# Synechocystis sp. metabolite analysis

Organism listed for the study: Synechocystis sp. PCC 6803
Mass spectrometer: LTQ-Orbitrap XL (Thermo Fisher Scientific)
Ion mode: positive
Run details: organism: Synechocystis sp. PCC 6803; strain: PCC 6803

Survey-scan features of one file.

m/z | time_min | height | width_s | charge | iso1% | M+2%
510.7277 | 30.57 | 3.6e4 | 11 | - | - | -
405.8241 | 30.61 | 2.5e5 | 16 | - | - | -
326.9199 | 30.61 | 2.4e5 | 19 | - | - | -
364.7975 | 30.61 | 2.0e5 | 16 | - | - | -
246.8619 | 30.61 | 1.9e5 | 19 | - | - | -
167.0128 | 30.61 | 1.6e5 | 290 | - | - | -
576.5581 | 30.61 | 1.6e5 | 25 | 3 | 112 | -
224.0116 | 30.61 | 1.5e5 | 28 | - | - | -
557.9201 | 30.61 | 1.4e5 | 65 | 3 | 85 | -
404.8161 | 30.61 | 1.1e5 | 19 | - | - | -
300.9204 | 30.61 | 1.1e5 | 16 | - | - | -
199.0003 | 30.61 | 9.4e4 | 31 | - | - | -
271.9164 | 30.61 | 9.2e4 | 31 | - | - | -
505.7487 | 30.61 | 8.0e4 | 16 | - | - | -
591.8935 | 30.61 | 7.9e4 | 25 | 3 | 91 | -
259.8938 | 30.61 | 7.5e4 | 19 | - | - | -
318.8864 | 30.61 | 6.5e4 | 25 | - | - | -
247.9432 | 30.61 | 5.6e4 | 25 | - | - | -
220.9356 | 30.61 | 4.6e4 | 28 | - | - | -
583.2269 | 30.61 | 4.5e4 | 28 | - | - | -
403.8287 | 30.61 | 4.4e4 | 16 | - | - | -
331.9149 | 30.61 | 4.2e4 | 25 | - | - | -
188.4575 | 30.61 | 4.1e4 | 31 | - | - | -
226.0120 | 30.61 | 4.1e4 | 22 | - | - | -
202.0160 | 30.61 | 3.7e4 | 28 | - | - | -
375.8699 | 30.66 | 9.2e4 | 19 | - | - | -
860.8786 | 30.66 | 9.1e4 | 100 | - | - | -
442.8955 | 30.66 | 5.8e4 | 16 | - | - | -
373.8742 | 30.66 | 5.5e4 | 16 | - | - | -
276.8966 | 30.66 | 5.4e4 | 36 | - | - | -
363.7897 | 30.66 | 5.2e4 | 16 | - | - | -
154.4856 | 30.66 | 3.5e4 | 43 | - | - | -
155.5021 | 30.70 | 1.9e5 | 22 | - | - | -
401.8690 | 30.70 | 1.8e5 | 16 | - | - | -
766.2097 | 30.70 | 6.4e4 | 19 | 2 | 59 | -
270.9661 | 30.75 | 1.7e5 | 19 | - | - | -
253.9436 | 30.75 | 1.2e5 | 19 | - | - | -
563.3382 | 30.75 | 1.0e5 | 8 | - | - | -
182.9935 | 30.75 | 9.3e4 | 16 | - | - | -
565.9081 | 30.75 | 7.9e4 | 24 | 3 | 79 | -
581.2434 | 30.75 | 5.9e4 | 22 | 3 | 102 | -
273.9494 | 30.79 | 1.8e5 | 19 | 1 | 14 | -
182.9815 | 30.79 | 1.3e5 | 14 | - | - | -
229.9396 | 30.79 | 9.5e4 | 16 | - | - | -
343.9197 | 30.79 | 8.1e4 | 16 | 1 | 35 | -
235.1858 | 30.79 | 6.6e4 | 90 | - | - | -
294.9700 | 30.79 | 4.9e4 | 19 | - | - | -
154.0106 | 30.79 | 4.7e4 | 14 | - | - | -
282.8997 | 30.79 | 3.7e4 | 16 | - | - | -
214.9119 | 30.79 | 3.7e4 | 19 | - | - | -
372.8663 | 30.79 | 3.3e4 | 16 | - | - | -
369.9191 | 30.84 | 7.8e4 | 16 | - | - | -
424.9333 | 30.84 | 4.9e4 | 22 | - | - | -
341.9242 | 30.84 | 4.8e4 | 16 | - | - | -
424.6827 | 30.84 | 4.3e4 | 14 | - | - | -
750.2348 | 30.88 | 1.5e5 | 16 | 2 | 61 | -
241.0138 | 30.88 | 1.1e5 | 35 | - | - | -
244.9467 | 30.88 | 6.3e4 | 47 | - | - | -
558.1535 | 30.88 | 3.6e4 | 27 | - | - | -
151.0319 | 30.93 | 1.6e5 | 30 | - | - | -
371.7706 | 30.93 | 1.1e5 | 19 | 3 | 50 | -
243.0004 | 30.93 | 7.0e4 | 38 | - | - | -
571.2611 | 30.93 | 5.4e4 | 44 | - | - | -
188.9857 | 30.93 | 5.3e4 | 19 | - | - | -
416.9458 | 30.93 | 5.1e4 | 38 | - | - | -
151.0442 | 30.93 | 4.3e4 | 32 | - | - | -
215.9933 | 30.93 | 3.6e4 | 44 | - | - | -
151.0237 | 30.93 | 3.6e4 | 44 | - | - | -
605.3289 | 30.93 | 3.5e4 | 41 | 2 | 90 | -
564.3379 | 30.93 | 3.4e4 | 47 | - | - | -
557.1523 | 30.97 | 1.8e5 | 27 | 2 | 64 | -
192.0618 | 30.97 | 1.7e5 | 44 | 1 | 9 | 13
585.9288 | 30.97 | 9.7e4 | 50 | - | - | -
170.0662 | 30.97 | 4.9e4 | 47 | - | - | -
313.9675 | 30.97 | 4.9e4 | 22 | - | - | -
170.5181 | 30.97 | 4.6e4 | 30 | - | - | -
268.0137 | 30.97 | 4.5e4 | 32 | - | - | -
182.9619 | 30.97 | 3.7e4 | 43 | - | - | -
152.0325 | 31.02 | 1.0e5 | 41 | - | - | -
151.0292 | 31.02 | 8.1e4 | 24 | - | - | -
151.0422 | 31.02 | 7.4e4 | 30 | - | - | -
243.9971 | 31.02 | 7.1e4 | 35 | - | - | -
416.6953 | 31.02 | 4.3e4 | 38 | 2 | 52 | -
231.1077 | 31.02 | 3.6e4 | 47 | - | - | -
197.0407 | 31.06 | 1.1e5 | 44 | - | - | -
248.1569 | 31.06 | 1.1e5 | 59 | 2 | 31 | -
240.0172 | 31.06 | 9.6e4 | 41 | - | - | -
311.9699 | 31.06 | 9.5e4 | 35 | - | - | -
570.9278 | 31.06 | 8.1e4 | 32 | - | - | -
337.9693 | 31.06 | 6.8e4 | 33 | - | - | -
197.9897 | 31.06 | 6.7e4 | 43 | - | - | -
210.0723 | 31.06 | 5.3e4 | 41 | - | - | -
309.9744 | 31.06 | 5.3e4 | 35 | - | - | -
183.5177 | 31.06 | 5.2e4 | 19 | - | - | -
586.2629 | 31.11 | 1.3e5 | 41 | 3 | 80 | -
844.9038 | 31.11 | 1.1e5 | 69 | 1 | 40 | -
283.0261 | 31.11 | 1.0e5 | 35 | 1 | 29 | -
156.0141 | 31.11 | 7.1e4 | 44 | - | - | -
217.9890 | 31.11 | 6.2e4 | 64 | - | - | -
151.0263 | 31.11 | 5.3e4 | 32 | - | - | -
174.5125 | 31.11 | 5.0e4 | 36 | - | - | -
151.0443 | 31.11 | 5.0e4 | 13 | - | - | -
816.1575 | 31.11 | 4.9e4 | 22 | - | - | -
312.9706 | 31.11 | 4.8e4 | 32 | - | - | -
291.9763 | 31.11 | 3.7e4 | 50 | - | - | -
203.0066 | 31.11 | 3.6e4 | 57 | - | - | -
411.9540 | 31.15 | 2.4e5 | 67 | - | - | -
427.1557 | 31.15 | 3.5e4 | 69 | - | - | -
195.4734 | 31.15 | 3.4e4 | 67 | - | - | -
257.0268 | 31.20 | 3.9e4 | 41 | - | - | -
187.0563 | 31.24 | 1.4e5 | 44 | 1 | 10 | -
844.4023 | 31.24 | 1.4e5 | 65 | - | - | -
207.9855 | 31.24 | 5.8e4 | 81 | - | - | -
177.9961 | 31.24 | 5.7e4 | 75 | - | - | -
609.2621 | 31.24 | 4.1e4 | 47 | - | - | -
577.2624 | 31.24 | 4.1e4 | 53 | 3 | 110 | -
412.4549 | 31.33 | 3.4e4 | 69 | - | - | -
845.4042 | 31.38 | 8.1e4 | 62 | - | - | -
570.5936 | 31.43 | 6.3e4 | 53 | - | - | -
318.0677 | 31.43 | 6.1e4 | 59 | - | - | -
161.9801 | 31.43 | 3.8e4 | 63 | - | - | -
319.1900 | 31.48 | 5.2e4 | 65 | 2 | 46 | -
151.0384 | 31.53 | 9.2e4 | 38 | - | - | -
563.8412 | 31.58 | 4.6e4 | 29 | - | - | -
378.0456 | 31.58 | 4.0e4 | 56 | - | - | -
810.3871 | 31.58 | 3.9e4 | 44 | 2 | 100 | -
151.0404 | 31.67 | 5.5e4 | 66 | - | - | -
831.2613 | 31.72 | 6.2e4 | 19 | 2 | 105 | -
412.2053 | 31.72 | 3.5e4 | 35 | - | - | -
235.1750 | 31.78 | 7.2e4 | 66 | - | - | -
308.0811 | 31.89 | 3.7e4 | 144 | - | - | -
178.0355 | 32.00 | 8.3e4 | 252 | - | - | -
235.1757 | 32.00 | 7.3e4 | 82 | - | - | -
235.1852 | 32.00 | 6.6e4 | 97 | 1 | 16 | -
810.3771 | 32.00 | 5.6e4 | 55 | 2 | 89 | -
153.9485 | 32.05 | 3.6e4 | 36 | - | - | -
306.7471 | 32.11 | 1.8e5 | 99 | - | - | -
578.3115 | 32.11 | 8.6e4 | 81 | 2 | 64 | -
399.0006 | 32.11 | 7.1e4 | 87 | - | - | -
874.9463 | 32.11 | 4.0e4 | 115 | - | - | -
187.0002 | 32.11 | 3.7e4 | 84 | - | - | -
235.1690 | 32.11 | 3.7e4 | 94 | - | - | -
175.0899 | 32.16 | 1.5e5 | 659 | - | - | -
285.9171 | 32.16 | 1.5e5 | 105 | - | - | -
154.9902 | 32.16 | 5.0e4 | 78 | - | - | -
348.0702 | 32.16 | 3.3e4 | 96 | - | - | -
190.9793 | 32.21 | 2.2e5 | 39 | 1 | 5 | 53
541.6148 | 32.21 | 1.1e5 | 81 | - | - | -
559.2533 | 32.21 | 9.5e4 | 90 | 1 | 13 | 25
236.9385 | 32.21 | 8.2e4 | 87 | - | - | -
163.1329 | 32.21 | 8.2e4 | 93 | - | - | -
194.9750 | 32.21 | 7.4e4 | 36 | - | - | -
1361.7624 | 32.21 | 5.4e4 | 102 | - | - | -
551.3514 | 32.27 | 8.3e4 | 87 | - | - | -
419.6920 | 32.27 | 5.0e4 | 71 | - | - | -
810.3818 | 32.27 | 4.8e4 | 66 | 2 | 92 | -
810.9415 | 32.27 | 4.2e4 | 111 | - | - | -
151.9497 | 32.32 | 5.2e4 | 39 | - | - | -
195.9934 | 32.38 | 9.3e4 | 83 | - | - | -
226.9515 | 32.38 | 4.8e4 | 58 | - | - | -
195.1226 | 32.38 | 4.2e4 | 208 | - | - | -
1118.7229 | 32.43 | 2.5e5 | 55 | 1 | 70 | -
200.9957 | 32.43 | 1.0e5 | 29 | - | - | -
1080.8862 | 32.43 | 7.6e4 | 83 | - | - | -
158.9638 | 32.43 | 6.6e4 | 35 | - | - | -
217.9984 | 32.43 | 5.0e4 | 45 | - | - | -
613.1592 | 32.43 | 3.8e4 | 71 | - | - | -
1115.0536 | 32.43 | 3.6e4 | 81 | 1 | 42 | -
179.0637 | 32.48 | 2.1e5 | 674 | - | - | -
1147.7575 | 32.48 | 1.6e5 | 145 | - | - | -
204.9668 | 32.48 | 1.3e5 | 54 | - | - | -
282.0212 | 32.48 | 1.1e5 | 167 | 1 | 10 | 96
832.3965 | 32.48 | 9.7e4 | 78 | 2 | 82 | -
209.9460 | 32.48 | 9.4e4 | 45 | - | - | -
459.6171 | 32.48 | 8.2e4 | 129 | - | - | -
816.9849 | 32.48 | 3.8e4 | 79 | - | - | -
1619.8222 | 32.54 | 4.4e4 | 102 | 1 | 101 | 55
1080.5520 | 32.59 | 7.2e4 | 70 | 1 | 39 | -
1114.5516 | 32.59 | 3.5e4 | 52 | - | - | -
1141.6580 | 32.64 | 5.7e4 | 102 | - | - | -
1361.2611 | 32.64 | 5.5e4 | 90 | 1 | 60 | -
1081.2198 | 32.64 | 4.5e4 | 78 | - | - | -
194.1175 | 32.64 | 3.9e4 | 80 | - | - | -
187.7628 | 32.70 | 8.7e4 | 29 | - | - | -
338.6538 | 32.70 | 8.7e4 | 32 | - | - | -
281.1404 | 32.70 | 4.3e4 | 32 | - | - | -
290.0745 | 32.70 | 3.4e4 | 95 | - | - | -
226.1051 | 32.75 | 2.2e5 | 29 | 3 | 31 | -
577.8130 | 32.86 | 1.2e5 | 26 | - | - | -
199.9988 | 32.86 | 1.2e5 | 16 | - | - | -
208.9491 | 32.86 | 1.0e5 | 16 | - | - | -
171.9594 | 32.86 | 6.4e4 | 19 | - | - | -
153.9933 | 32.86 | 4.2e4 | 19 | - | - | -
837.3744 | 32.86 | 4.1e4 | 68 | 2 | 77 | -
158.9722 | 32.86 | 3.8e4 | 16 | - | - | -
418.9414 | 32.91 | 1.9e5 | 26 | 2 | 72 | -
303.8944 | 32.91 | 3.7e4 | 22 | - | - | -
859.8785 | 32.91 | 3.4e4 | 19 | 2 | 97 | -
535.1937 | 32.96 | 1.4e5 | 25 | 2 | 41 | -
810.8887 | 33.02 | 3.5e4 | 12 | - | - | -
